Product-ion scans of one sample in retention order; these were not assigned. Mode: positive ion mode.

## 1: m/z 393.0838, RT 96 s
#m/z (Th)	intensity [%]
57.0708	12
71.0863	14
80.9485	6
149.0234	100
150.0266	11
167.0342	4

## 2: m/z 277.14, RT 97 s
#m/z (Th)	intensity [%]
80.9485	7
81.0009	22
109.0320	28
123.0475	4
149.0234	100
151.0785	5
193.1255	4
249.1879	7
277.1411	5

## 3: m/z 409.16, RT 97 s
#m/z (Th)	intensity [%]
149.0235	7
407.2253	100
409.1632	21

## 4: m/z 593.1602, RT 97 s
#m/z (Th)	intensity [%]
73.0475	29
80.9485	6
91.0579	100
167.0555	18
239.0948	21
268.9779	7
285.0094	51
286.0096	12
287.0074	6
299.0615	23
300.0622	5
303.0204	6
344.9764	4
355.0699	7
418.9943	6

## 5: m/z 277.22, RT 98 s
#m/z (Th)	intensity [%]
81.0008	20
109.0319	26
149.0233	100
151.0785	4
193.1255	4
249.1878	6

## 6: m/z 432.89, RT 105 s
#m/z (Th)	intensity [%]
98.9847	100
107.9672	6
119.0858	29
133.0860	72
134.0895	5
135.0806	12
177.1121	13
208.9532	7
210.9499	7

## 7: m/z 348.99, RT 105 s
#m/z (Th)	intensity [%]
98.9847	100
113.0602	4
139.0157	23
174.9919	5
176.9890	11
272.9829	6
274.9792	5

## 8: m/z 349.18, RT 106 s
#m/z (Th)	intensity [%]
80.9485	20
82.9455	6
98.9847	100
107.9671	5
113.0601	8
135.0026	5
139.0153	28
174.9921	12
176.9891	28
196.9742	5
215.0234	5
272.9818	29
274.9793	16
349.1826	44

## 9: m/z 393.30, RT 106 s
#m/z (Th)	intensity [%]
107.9673	4
113.0601	6
149.0234	100
150.0267	11
167.0338	8

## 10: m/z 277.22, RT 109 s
#m/z (Th)	intensity [%]
80.9485	5
81.0009	22
109.0320	25
123.0476	4
149.0234	100
151.0786	4
193.1257	4
249.1880	6

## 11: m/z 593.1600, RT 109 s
#m/z (Th)	intensity [%]
73.0475	27
80.9485	8
91.0580	100
167.0555	17
239.0947	21
240.0961	4
268.9778	6
285.0094	53
286.0098	11
287.0078	6
299.0616	22
300.0617	5
303.0199	6
344.9756	5
355.0700	6
418.9947	6

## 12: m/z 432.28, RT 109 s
#m/z (Th)	intensity [%]
98.9847	100
119.0858	16
133.0860	48
135.0805	8
177.1120	9
208.9532	9
210.9499	7
216.1230	5
344.9759	5

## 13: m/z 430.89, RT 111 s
#m/z (Th)	intensity [%]
98.9846	100
103.0758	4
107.9672	5
119.0858	17
133.0860	53
135.0804	8
177.1120	12
202.1075	4
208.9530	10
210.9499	7
216.1229	6
230.1385	6
359.0283	4

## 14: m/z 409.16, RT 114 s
#m/z (Th)	intensity [%]
107.9672	5
149.0234	7
407.2251	100
409.1631	19

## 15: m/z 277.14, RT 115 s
#m/z (Th)	intensity [%]
80.9485	12
81.0008	22
109.0319	27
123.0475	4
149.0233	100
151.0785	5
193.1255	5
249.1879	6
277.1411	7

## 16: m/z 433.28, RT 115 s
#m/z (Th)	intensity [%]
90.9773	5
98.9847	100
107.9672	9
119.0858	30
133.0860	72
134.0894	6
135.0030	5
135.0806	14
157.0835	5
177.1122	14
208.9532	7
210.9500	8
344.9755	4

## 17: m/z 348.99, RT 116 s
#m/z (Th)	intensity [%]
80.9485	6
98.9846	100
113.0601	6
139.0154	21
174.9916	5
176.9893	10
272.9819	7

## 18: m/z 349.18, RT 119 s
#m/z (Th)	intensity [%]
80.9485	35
82.9455	10
90.9773	6
98.9847	100
107.9672	11
113.0601	11
135.0031	7
139.0155	27
174.9921	12
176.9891	27
196.9741	7
272.9819	29
274.9790	15
349.1829	60

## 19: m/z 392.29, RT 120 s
#m/z (Th)	intensity [%]
107.9673	6
149.0234	100
150.0267	10
167.0339	8

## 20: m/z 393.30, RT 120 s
#m/z (Th)	intensity [%]
113.0600	8
149.0234	100
150.0266	13
167.0339	8

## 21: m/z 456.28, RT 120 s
#m/z (Th)	intensity [%]
107.9673	16
113.0601	100
114.0635	8
129.0526	11
133.0861	9
135.0031	10
230.1390	4
325.2120	7

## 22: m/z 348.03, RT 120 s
#m/z (Th)	intensity [%]
80.9485	4
98.9847	100
139.0155	5
174.9922	21
176.9891	18
252.9968	4
272.9821	8

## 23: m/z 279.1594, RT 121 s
#m/z (Th)	intensity [%]
57.0707	18
81.0009	19
109.0319	19
149.0233	100
150.0267	10

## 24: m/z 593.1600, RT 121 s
#m/z (Th)	intensity [%]
73.0475	29
80.9485	14
82.9456	5
91.0580	100
92.0568	4
107.9672	6
167.0554	19
239.0950	21
240.0958	4
268.9782	7
285.0096	49
286.0100	12
287.0078	6
299.0614	21
300.0620	6
303.0199	5
355.0699	7
418.9946	4

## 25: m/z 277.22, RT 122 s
#m/z (Th)	intensity [%]
80.9485	6
81.0009	21
109.0320	25
123.0476	4
149.0234	100
151.0786	5
249.1880	6

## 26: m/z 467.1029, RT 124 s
#m/z (Th)	intensity [%]
62.9826	5
73.0476	4
80.9484	100
82.9455	34
88.9787	11
90.9772	21
91.0579	17
104.9927	6
107.9672	32
135.0030	19
167.0555	7
225.0427	4
361.0253	6
362.0261	10
363.0247	4
465.2306	4
467.1013	11

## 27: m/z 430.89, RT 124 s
#m/z (Th)	intensity [%]
90.9771	5
98.9846	100
107.9672	7
119.0858	25
133.0860	59
135.0029	5
135.0804	11
177.1120	12
202.1073	5
208.9532	9
210.9498	6
216.1228	7
230.1383	5
344.9751	4

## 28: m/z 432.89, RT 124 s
#m/z (Th)	intensity [%]
90.9772	4
98.9847	100
107.9673	7
119.0858	19
133.0860	39
135.0030	5
135.0805	9
177.1120	8
208.9532	7
210.9502	7

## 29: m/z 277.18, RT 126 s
#m/z (Th)	intensity [%]
80.9485	10
81.0008	21
109.0319	26
123.0475	4
149.0233	100
151.0785	4
193.1255	4
249.1879	6

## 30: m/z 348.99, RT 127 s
#m/z (Th)	intensity [%]
80.9485	13
82.9457	4
98.9847	100
139.0156	19
174.9926	5
176.9890	12
272.9818	6

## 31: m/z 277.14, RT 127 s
#m/z (Th)	intensity [%]
81.0009	22
109.0320	27
123.0475	5
149.0234	100
151.0785	5
193.1255	4
249.1879	6

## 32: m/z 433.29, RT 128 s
#m/z (Th)	intensity [%]
90.0637	5
90.9772	8
98.9847	100
107.9672	13
119.0858	36
120.0891	4
133.0860	79
134.0893	7
135.0031	8
135.0805	17
157.0836	6
177.1122	15
208.9530	6
210.9500	7
344.9754	5

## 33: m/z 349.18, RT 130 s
#m/z (Th)	intensity [%]
80.9485	11
82.9456	4
98.9847	100
113.0599	6
139.0155	26
174.9920	11
176.9891	23
196.9746	7
272.9820	23
274.9789	14
349.1831	50

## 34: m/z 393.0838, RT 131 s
#m/z (Th)	intensity [%]
57.0707	10
71.0863	13
80.9485	12
113.0601	4
149.0234	100
150.0267	12
167.0338	4

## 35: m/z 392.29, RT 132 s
#m/z (Th)	intensity [%]
82.9456	4
107.9672	5
149.0233	100
150.0267	10
167.0339	9
287.0065	4
357.0673	4

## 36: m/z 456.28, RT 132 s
#m/z (Th)	intensity [%]
107.9673	16
113.0601	100
114.0634	7
129.0526	11
133.0861	9
135.0030	10
325.2125	6

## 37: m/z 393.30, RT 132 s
#m/z (Th)	intensity [%]
107.9672	5
113.0601	7
135.0030	4
149.0233	100
150.0266	12
167.0340	7
393.2967	5

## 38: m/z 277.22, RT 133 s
#m/z (Th)	intensity [%]
80.9485	5
81.0009	22
109.0319	26
123.0475	4
149.0233	100
151.0784	4
193.1255	4
249.1878	7

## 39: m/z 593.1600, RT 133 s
#m/z (Th)	intensity [%]
73.0476	30
80.9485	7
91.0580	100
167.0556	18
239.0948	22
240.0951	5
268.9778	7
285.0094	54
286.0098	13
287.0072	6
299.0615	25
300.0620	5
303.0201	6
344.9764	6
355.0693	7
418.9947	5

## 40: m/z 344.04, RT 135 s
#m/z (Th)	intensity [%]
80.9485	6
89.0603	10
98.9847	100
133.0860	8
174.9922	40
176.9891	8
251.0001	6

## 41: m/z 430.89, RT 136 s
#m/z (Th)	intensity [%]
90.9772	5
98.9847	100
103.0758	4
107.9672	9
119.0858	27
123.1171	5
133.0860	66
135.0030	5
135.0805	13
177.1123	13
202.1071	5
208.9532	11
210.9499	7
216.1230	8
230.1385	6
344.9760	4

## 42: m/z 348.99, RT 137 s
#m/z (Th)	intensity [%]
80.9485	25
82.9455	6
90.9770	4
98.9847	100
113.0602	5
139.0155	23
174.9921	6
176.9892	13
272.9818	8

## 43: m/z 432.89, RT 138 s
#m/z (Th)	intensity [%]
98.9847	100
119.0858	21
133.0861	43
135.0805	9
177.1122	8
208.9533	7
210.9502	8
344.9760	5

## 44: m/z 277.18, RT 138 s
#m/z (Th)	intensity [%]
80.9485	13
81.0008	22
109.0319	27
123.0475	4
149.0233	100
151.0785	4
193.1253	4
249.1877	7

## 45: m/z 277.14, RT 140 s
#m/z (Th)	intensity [%]
81.0008	21
109.0319	27
123.0474	5
149.0233	100
151.0784	5
193.1255	4
249.1877	6

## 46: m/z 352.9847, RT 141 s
#m/z (Th)	intensity [%]
73.0476	10
80.9485	100
82.9455	32
88.9787	9
90.9772	35
91.0580	14
107.9673	14
113.0601	14
135.0031	8
139.0156	18
140.9590	6
285.0092	13

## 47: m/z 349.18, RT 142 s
#m/z (Th)	intensity [%]
80.9485	12
98.9847	100
113.0602	11
139.0155	31
174.9920	11
176.9892	30
196.9738	8
215.0228	5
252.9972	4
272.9818	31
274.9790	19
349.1829	64

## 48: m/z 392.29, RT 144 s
#m/z (Th)	intensity [%]
149.0234	100
150.0267	10
167.0339	9
287.0064	4

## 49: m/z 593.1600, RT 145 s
#m/z (Th)	intensity [%]
73.0475	30
80.9485	12
82.9455	4
91.0580	100
149.0450	4
167.0554	16
239.0950	22
240.0959	5
268.9781	7
285.0095	54
286.0098	12
287.0078	6
299.0614	23
300.0614	5
303.0197	5
344.9753	6
355.0692	6
418.9956	6

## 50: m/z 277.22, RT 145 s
#m/z (Th)	intensity [%]
81.0009	22
109.0320	27
123.0475	4
149.0234	100
151.0785	5
249.1879	7

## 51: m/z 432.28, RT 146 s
#m/z (Th)	intensity [%]
98.9847	100
119.0858	25
133.0860	62
135.0806	12
177.1121	12
208.9532	9
210.9501	7
216.1232	5
230.1388	4
344.9760	5

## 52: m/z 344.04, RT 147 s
#m/z (Th)	intensity [%]
80.9485	9
89.0603	13
98.9847	100
133.0861	10
174.9922	41
176.9891	8
250.9999	5

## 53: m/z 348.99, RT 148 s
#m/z (Th)	intensity [%]
80.9485	35
82.9456	11
90.9771	10
98.9847	100
113.0601	7
135.0031	5
139.0155	27
174.9922	5
176.9893	10
272.9808	6

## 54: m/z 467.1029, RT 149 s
#m/z (Th)	intensity [%]
80.9485	100
82.9456	30
88.9787	10
89.0603	4
90.9773	22
91.0581	14
107.9673	15
135.0032	16
167.0554	5
361.0262	4
362.0264	6
465.2314	6
467.1022	9

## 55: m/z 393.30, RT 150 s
#m/z (Th)	intensity [%]
82.9455	4
113.0601	8
149.0235	100
150.0267	12
167.0341	7
393.2973	7

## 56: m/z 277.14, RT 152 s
#m/z (Th)	intensity [%]
80.9485	14
81.0009	22
84.9603	7
109.0320	28
149.0234	100
151.0785	5
193.1256	5
249.1880	6
277.1410	9

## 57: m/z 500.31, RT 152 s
#m/z (Th)	intensity [%]
107.9673	10
113.0601	100
114.0634	7
133.0860	11
135.0032	4
158.9642	10
220.9347	15
226.9516	4
234.9499	10
248.9643	5
296.9203	6

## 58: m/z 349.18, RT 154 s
#m/z (Th)	intensity [%]
80.9485	26
82.9456	11
90.9772	28
98.9847	65
113.0602	6
129.0528	3
135.0027	3
139.0156	33
174.9926	8
176.9891	15
196.9746	7
215.0235	5
220.9350	4
232.9279	3
237.0054	3
272.9818	30
274.9790	20
349.1830	100

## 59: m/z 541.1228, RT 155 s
#m/z (Th)	intensity [%]
70.0659	6
80.9485	100
82.9455	32
90.9772	62
91.0580	9
107.9672	10
135.0028	4
158.9639	5
167.0551	10
169.0518	4
220.9345	15
232.9280	5
299.0617	9
300.0618	10
301.0594	14
302.0594	8
539.3095	7
541.1208	40

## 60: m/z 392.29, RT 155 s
#m/z (Th)	intensity [%]
149.0234	100
150.0267	11
167.0339	8
287.0070	4
357.0679	4

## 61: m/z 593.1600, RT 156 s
#m/z (Th)	intensity [%]
73.0475	19
80.9485	12
90.9772	8
91.0580	100
167.0555	16
239.0949	20
268.9781	7
285.0094	47
286.0097	11
287.0079	5
299.0616	23
300.0622	5
303.0199	9
344.9760	4
355.0695	6
418.9951	6

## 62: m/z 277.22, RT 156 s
#m/z (Th)	intensity [%]
80.9485	10
81.0009	21
84.9603	7
109.0320	27
123.0476	4
149.0234	100
151.0785	4
249.1879	6

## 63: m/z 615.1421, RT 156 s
#m/z (Th)	intensity [%]
73.0474	6
80.9485	100
82.9455	31
90.9772	70
91.0579	30
93.0549	5
107.9673	11
135.0031	5
158.9640	8
167.0553	5
220.9345	13
239.0940	7
282.9053	6
285.0081	6
286.0101	6
287.0067	11
301.0586	4
615.1385	18

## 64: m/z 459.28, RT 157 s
#m/z (Th)	intensity [%]
107.9672	20
113.0601	34
114.0634	15
129.0527	23
133.0861	98
135.0032	18
149.0449	25
167.0554	99
220.9344	22
225.0430	100
226.0433	21
230.1388	16
239.0949	84
240.0954	20
299.0616	78
300.0615	20
325.2118	26
439.8446	16

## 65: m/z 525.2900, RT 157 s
#m/z (Th)	intensity [%]
80.9485	100
82.9455	28
88.9788	5
90.9772	63
91.0581	7
107.9672	13
113.0601	7
135.0029	8
158.9641	7
167.0554	4
220.9345	7
301.0591	5
525.2878	46

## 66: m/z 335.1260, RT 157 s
#m/z (Th)	intensity [%]
57.0707	7
71.0863	5
80.9485	50
82.9455	12
84.9603	9
90.9772	22
98.9847	100
100.9888	9
135.0044	6
149.0233	8
203.0225	6
245.0694	7
263.0800	6

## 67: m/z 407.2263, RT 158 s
#m/z (Th)	intensity [%]
57.0708	5
71.0863	6
80.9485	42
82.9455	11
90.9772	16
98.9846	5
107.9673	2
135.0035	3
149.0234	12
167.0338	2
220.9342	2
229.0014	2
236.9679	3
242.9233	2
267.8822	2
271.0271	2
299.0623	2
407.2253	100

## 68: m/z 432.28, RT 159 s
#m/z (Th)	intensity [%]
90.9772	29
98.9847	100
107.9672	8
119.0859	17
133.0860	46
135.0805	8
158.9641	14
177.1122	9
208.9532	8
210.9501	8
216.1231	4
220.9344	10
344.9757	5

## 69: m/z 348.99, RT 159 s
#m/z (Th)	intensity [%]
80.9485	55
82.9455	20
84.9604	4
90.9773	24
98.9847	100
113.0599	5
139.0155	24
174.9924	5
176.9890	11
272.9823	5

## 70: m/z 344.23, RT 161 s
#m/z (Th)	intensity [%]
89.0603	11
98.9846	100
133.0860	9
174.9922	41
176.9890	8
251.0000	5

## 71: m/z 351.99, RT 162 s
#m/z (Th)	intensity [%]
80.9485	100
82.9455	27
84.9604	15
88.9787	12
90.9772	85
98.9847	25
107.9675	6
113.0601	17
129.0526	6
135.0031	20
139.0155	48
149.0231	10
158.9642	14
272.9818	22
274.9789	55
276.9776	6
340.8193	6
350.1867	21

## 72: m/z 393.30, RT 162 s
#m/z (Th)	intensity [%]
82.9455	6
90.9773	11
107.9673	5
113.0602	7
149.0235	100
150.0268	12
167.0341	8
281.8987	7
393.2968	5

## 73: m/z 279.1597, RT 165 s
#m/z (Th)	intensity [%]
57.0707	19
81.0009	19
109.0319	20
149.0233	100
150.0266	10

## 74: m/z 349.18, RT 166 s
#m/z (Th)	intensity [%]
80.9484	12
82.9454	5
90.9773	7
98.9846	100
139.0154	26
174.9918	12
176.9891	23
196.9738	6
272.9817	25
274.9787	14
349.1827	58

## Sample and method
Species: Entotheonella (enriched from Theonella swinhoei)
MS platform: Q Exactive
Title: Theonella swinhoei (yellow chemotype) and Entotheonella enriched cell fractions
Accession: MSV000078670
